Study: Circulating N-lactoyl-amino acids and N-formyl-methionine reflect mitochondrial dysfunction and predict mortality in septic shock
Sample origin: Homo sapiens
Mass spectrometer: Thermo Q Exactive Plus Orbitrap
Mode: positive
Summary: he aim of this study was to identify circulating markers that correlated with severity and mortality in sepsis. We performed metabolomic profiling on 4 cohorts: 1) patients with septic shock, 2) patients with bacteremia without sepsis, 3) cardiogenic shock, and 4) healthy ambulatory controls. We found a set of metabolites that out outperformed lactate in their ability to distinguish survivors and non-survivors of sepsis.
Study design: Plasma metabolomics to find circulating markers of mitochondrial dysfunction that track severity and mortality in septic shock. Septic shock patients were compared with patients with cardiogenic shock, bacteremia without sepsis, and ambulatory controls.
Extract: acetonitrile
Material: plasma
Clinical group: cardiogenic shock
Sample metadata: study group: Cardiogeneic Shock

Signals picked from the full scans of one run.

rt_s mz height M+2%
220 336.053 1.7e6 -
221 265.119 1.1e8 1
221 130.050 1.2e7 -
221 713.067 5.4e6 78
221 711.070 4.5e6 -
221 91.054 2.9e6 -
221 248.092 2.9e6 -
221 280.154 2.7e6 -
221 84.044 2.6e6 -
221 717.061 2.5e6 42
221 709.073 2.3e6 -
221 129.066 1.7e6 -
221 247.108 1.7e6 -
221 147.076 1.5e6 -
223 304.212 3.3e6 2
224 153.041 8.3e6 -
224 170.118 1.3e6 -
226 130.061 8.4e6 1
226 500.078 1.4e6 34
227 255.227 4.2e7 1
227 497.051 7.3e6 63
227 121.029 3.1e6 -
227 196.061 1.4e6 -
230 146.027 9.7e6 5
230 246.170 4.8e6 1
232 122.081 1.4e6 -
234 172.133 7.8e7 -
234 154.123 5.9e6 -
235 194.115 1.4e6 -
242 118.123 5.8e6 -
244 205.097 1.4e8 1
244 188.071 9.6e7 1
244 227.079 2.3e7 -
244 243.053 1.2e7 8
244 409.187 5.0e6 3
244 249.061 4.6e6 -
244 159.092 3.6e6 -
244 146.060 3.4e6 -
244 86.096 2.3e6 -
244 114.066 1.7e6 -
244 132.081 1.6e6 -
245 175.071 9.0e6 1
245 144.081 1.6e6 -
246 118.065 4.0e6 11
246 131.049 3.2e6 -
246 107.049 1.9e6 -
247 166.086 4.2e8 -
247 120.081 1.8e8 -
247 209.092 1.9e7 -
247 121.084 1.6e7 -
247 103.054 1.3e7 -
247 231.074 7.8e6 -
247 149.060 3.8e6 -
247 192.065 3.6e6 -
247 192.105 2.9e6 8
247 175.079 2.2e6 -
247 94.065 1.6e6 -
247 167.084 1.5e6 -
247 253.056 1.3e6 -
249 235.173 3.7e7 1
249 210.050 1.8e6 -
250 304.154 3.8e6 2
251 130.109 1.3e7 1
251 232.154 1.1e7 1
251 86.096 1.0e7 -
256 132.102 3.4e8 -
256 86.097 1.0e8 -
256 133.105 2.3e7 1
256 176.066 2.0e6 -
256 121.084 1.5e6 -
257 115.087 2.2e6 -
258 267.059 1.2e7 1
259 94.065 1.8e6 -
260 202.119 2.6e6 -
262 242.100 3.5e6 -
262 220.118 2.6e6 -
262 276.181 1.7e6 -
263 246.108 1.6e6 -
266 132.102 2.2e8 -
266 86.096 1.0e8 -
266 133.105 1.5e7 1
266 87.100 6.0e6 -
266 176.066 2.1e6 -
266 304.154 1.6e6 -
268 130.086 4.0e7 1
268 148.097 1.0e7 -
268 84.081 5.9e6 2
269 104.107 5.2e6 -
269 172.097 1.9e6 -
270 175.058 2.6e6 -
270 162.076 1.3e6 -
271 244.079 8.7e6 1
271 86.060 4.0e6 -
271 146.081 2.2e6 -
271 260.053 1.7e6 7
271 139.050 1.7e6 -
271 168.063 1.6e6 -
271 184.058 1.6e6 -
272 221.158 2.4e7 1
272 218.139 1.4e7 -
272 158.118 3.4e6 -
272 130.109 2.3e6 -
272 162.014 2.0e6 -
274 104.107 1.5e8 -
274 150.058 4.2e7 5
274 133.032 1.2e7 5
275 246.095 1.7e6 -
278 257.147 1.6e7 1
278 283.163 1.4e7 1
278 156.042 2.3e6 -
280 118.086 4.5e8 -
280 144.102 4.1e8 -
280 261.181 5.1e7 1
280 287.196 3.7e7 1
280 145.105 3.1e7 -
280 119.090 2.4e7 -
280 235.165 2.4e7 1
280 247.202 1.9e7 1
280 140.068 1.4e7 -
280 221.186 1.0e7 -
280 166.084 7.8e6 -
280 105.111 4.7e6 -
280 309.178 4.4e6 -
281 130.086 7.5e6 -
283 104.107 2.1e8 -
283 202.155 9.1e6 -
283 176.139 5.3e6 -
283 156.077 3.1e6 -
283 492.223 1.6e6 4
284 411.049 3.3e6 -
287 104.107 2.3e8 -
287 182.081 8.2e7 1
287 165.055 1.5e7 1
287 136.076 1.3e7 -
287 123.044 4.8e6 -
287 119.049 2.5e6 -
287 91.054 1.5e6 -
289 138.055 1.6e7 -
289 72.081 1.2e7 -
289 180.049 3.4e6 -
289 148.097 2.6e6 -
290 119.090 1.0e7 -
290 345.129 2.1e6 -
290 509.177 1.7e6 -
290 152.071 1.6e6 -
291 148.097 8.7e6 -
291 350.084 8.3e6 3
291 445.182 5.8e6 3
291 366.058 4.1e6 6
291 119.016 1.8e6 -
291 118.083 1.7e6 -
293 72.081 5.8e7 -
293 160.097 1.8e7 1
293 158.067 2.2e6 -
293 118.090 1.6e6 84
293 218.150 1.5e6 -
294 72.081 4.5e7 -
294 126.022 2.9e7 4
294 148.004 3.0e6 -
294 243.101 1.8e6 -
296 171.076 4.2e6 -
298 204.123 3.6e8 1
298 207.142 9.4e7 1
298 104.071 2.1e7 -
298 407.239 1.7e6 -
300 229.155 3.3e7 -
300 85.028 3.9e6 -
301 130.086 4.5e6 -
301 160.034 2.1e6 -
302 137.071 1.3e7 -
302 138.053 9.8e6 -
302 226.105 3.0e6 -
302 467.177 2.6e6 -
302 489.159 2.4e6 -
302 169.986 2.4e6 -
302 140.068 1.9e6 -
303 116.071 8.1e8 -
303 117.074 4.5e7 1
303 70.065 1.7e7 -
303 186.113 5.1e6 -
303 219.027 1.6e6 -
304 205.068 9.9e6 2
304 208.069 5.0e6 -
304 148.004 3.3e6 -
304 173.092 3.3e6 -
304 453.162 3.0e6 -
304 241.155 3.0e6 -
304 389.136 2.1e6 -
304 383.116 1.3e6 -
305 203.053 9.5e7 1
305 209.073 7.5e7 1
305 244.079 4.6e6 -
305 250.099 4.0e6 -
305 104.107 3.6e6 -
307 182.048 1.5e6 -
308 141.066 3.8e7 -
308 282.120 8.0e6 -
308 198.088 2.0e6 -
309 147.047 1.4e7 5
309 164.074 1.1e7 5
